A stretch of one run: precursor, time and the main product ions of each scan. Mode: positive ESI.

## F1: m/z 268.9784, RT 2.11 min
51.9939(332)|222.7726(351)|266.9981(394)|268.9781(10000)

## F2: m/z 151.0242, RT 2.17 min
81.0704(4163)|95.0494(2625)|95.0861(4546)|105.0704(3896)|107.0859(2969)|109.0653(4121)|109.1017(1904)|117.9659(3169)|123.0807(5552)|151.0242(10000)

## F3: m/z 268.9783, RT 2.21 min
125.9572(314)|224.1728(336)|259.2454(409)|268.9777(10000)

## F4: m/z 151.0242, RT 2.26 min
67.0549(2427)|74.0064(1694)|81.0705(4482)|95.0496(2632)|95.0858(3638)|109.0653(4553)|117.9663(2014)|123.0804(2407)|151.0240(10000)

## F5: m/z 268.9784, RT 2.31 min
55.0549(295)|96.0191(221)|185.0627(230)|222.7576(259)|268.9782(10000)

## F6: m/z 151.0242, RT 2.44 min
54.9184(2178)|67.0548(3330)|79.0548(2412)|81.0707(2192)|95.0497(1979)|95.0860(2751)|100.0644(1854)|105.0696(2324)|109.0652(3232)|109.1017(3308)|116.9665(1986)|117.9660(2690)|123.0811(2959)|151.0242(10000)

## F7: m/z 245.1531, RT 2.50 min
57.0705(1116)|74.0970(10000)|122.0676(614)|141.0421(528)|149.0341(662)|192.1865(533)|222.7728(1101)

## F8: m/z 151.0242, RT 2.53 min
67.0546(2333)|81.0705(4851)|95.0499(2871)|95.0859(3965)|105.0700(2969)|109.0649(2026)|109.1015(2391)|117.0264(2025)|117.9660(2903)|123.0802(3313)|123.1177(2209)|151.0243(10000)

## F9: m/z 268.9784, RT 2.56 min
62.0012(282)|77.0246(266)|89.8610(283)|97.1014(413)|104.1324(267)|127.8773(246)|230.8819(279)|245.8884(350)|267.0002(273)|268.9780(10000)

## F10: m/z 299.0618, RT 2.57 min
57.0707(535)|73.0474(707)|281.0514(876)|283.0315(1593)|285.0281(1869)|299.0616(10000)

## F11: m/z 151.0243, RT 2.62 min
53.0039(1813)|59.0284(1959)|59.9366(1797)|81.0702(3318)|95.0493(2766)|95.0863(2981)|105.0702(3718)|107.0864(2413)|109.0648(5732)|117.9667(3054)|123.0806(2722)|151.0243(10000)

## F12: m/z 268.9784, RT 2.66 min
52.9671(241)|72.0535(282)|129.0946(295)|224.1854(398)|268.9778(10000)

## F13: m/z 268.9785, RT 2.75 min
67.0710(265)|201.8631(319)|205.8702(327)|224.1794(436)|268.9777(10000)

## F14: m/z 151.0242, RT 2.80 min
57.0706(1838)|71.0499(1700)|72.9542(1593)|81.0705(2393)|95.0860(4553)|105.0704(2170)|109.0650(2949)|109.1019(2944)|109.1422(1665)|123.0806(2832)|133.0651(2112)|151.0245(10000)

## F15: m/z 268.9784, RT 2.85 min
70.9066(214)|170.1825(251)|172.8349(236)|208.1638(266)|224.1822(479)|236.2144(293)|268.9779(10000)

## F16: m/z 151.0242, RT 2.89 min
93.0698(2478)|95.0861(3167)|109.0652(3416)|109.1012(2939)|128.0203(1926)|151.0242(10000)

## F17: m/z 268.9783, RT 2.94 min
92.6279(280)|178.7754(361)|191.7126(300)|211.3166(268)|219.8710(924)|235.8609(323)|268.9779(10000)

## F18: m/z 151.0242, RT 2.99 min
79.0547(1576)|81.0705(2285)|95.0492(1632)|95.0859(2888)|105.0697(2832)|109.0653(3530)|109.1017(2329)|123.0806(2043)|151.0243(10000)

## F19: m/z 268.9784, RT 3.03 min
69.0702(300)|184.8106(341)|224.1830(379)|268.9778(10000)

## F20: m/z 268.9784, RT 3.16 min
50.6071(336)|52.1199(329)|57.5122(293)|60.3645(329)|71.9284(348)|80.6708(338)|84.3616(321)|224.1879(529)|268.9775(10000)

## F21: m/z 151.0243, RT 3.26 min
67.0547(2793)|78.0221(2029)|81.0703(3328)|89.0618(1907)|93.0706(2253)|95.0494(2773)|105.0702(3904)|107.0856(2443)|109.0651(4775)|109.1014(2159)|117.9659(2959)|123.0811(3210)|151.0243(10000)

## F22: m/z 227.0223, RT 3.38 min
55.0549(2630)|72.9294(2409)|86.0970(9811)|90.9773(3892)|107.8543(2469)|109.1006(2348)|224.1871(2671)|227.0215(10000)

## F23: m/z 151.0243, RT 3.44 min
67.0548(3308)|81.0705(3955)|93.0702(2610)|95.0498(2196)|95.0860(5425)|105.0704(3376)|107.0851(3245)|109.0650(5005)|109.1013(3142)|116.9662(2429)|117.9666(2166)|123.0807(7417)|151.0244(10000)

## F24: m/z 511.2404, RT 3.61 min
173.0718(490)|218.0928(784)|219.0764(1479)|300.1341(1141)|317.1608(10000)|318.1451(917)|335.1708(1421)

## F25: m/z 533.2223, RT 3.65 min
65.0938(456)|86.0975(394)|138.0473(414)|197.0685(2900)|241.0590(412)|256.2587(351)|315.1523(893)|339.1431(4971)|341.9192(398)|355.6687(374)|357.1073(583)|357.1534(6118)|515.2086(1866)|533.2219(10000)

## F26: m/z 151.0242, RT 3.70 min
55.0816(2512)|61.0649(2574)|67.0546(2430)|79.0547(4009)|81.0704(9618)|93.0704(3333)|95.0499(3811)|95.0858(6821)|105.0703(6135)|107.0857(4714)|109.0651(7245)|109.1014(4350)|123.0803(3785)|151.0243(10000)

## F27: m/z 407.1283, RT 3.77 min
51.9035(345)|70.0132(345)|74.0971(453)|86.0971(388)|104.1248(367)|139.0845(2343)|230.8141(376)|267.1319(796)|277.0659(892)|303.3340(604)|332.0838(650)|389.1173(525)|407.1281(10000)

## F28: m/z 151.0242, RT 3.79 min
81.0704(4197)|95.0496(3935)|95.0857(6686)|105.0699(6755)|107.0860(4931)|109.0648(8023)|109.1017(5523)|123.0804(6675)|128.0196(4531)|140.0323(4462)|151.0242(10000)

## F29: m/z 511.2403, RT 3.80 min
173.0712(720)|218.0919(872)|219.0764(1447)|230.0917(468)|241.1085(422)|300.1352(953)|317.1608(10000)|318.1445(840)|335.1717(1698)

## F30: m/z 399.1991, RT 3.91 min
70.0656(1383)|84.0450(539)|86.0967(748)|303.3212(606)|381.1861(1635)|399.1990(10000)

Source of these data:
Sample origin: Nostoc sp. PCC 7120
Mass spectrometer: Q Exactive HF
Method: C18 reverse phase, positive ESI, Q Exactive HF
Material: culture supernatant (SPE)
Extract: solid-phase extraction of supernatant
Data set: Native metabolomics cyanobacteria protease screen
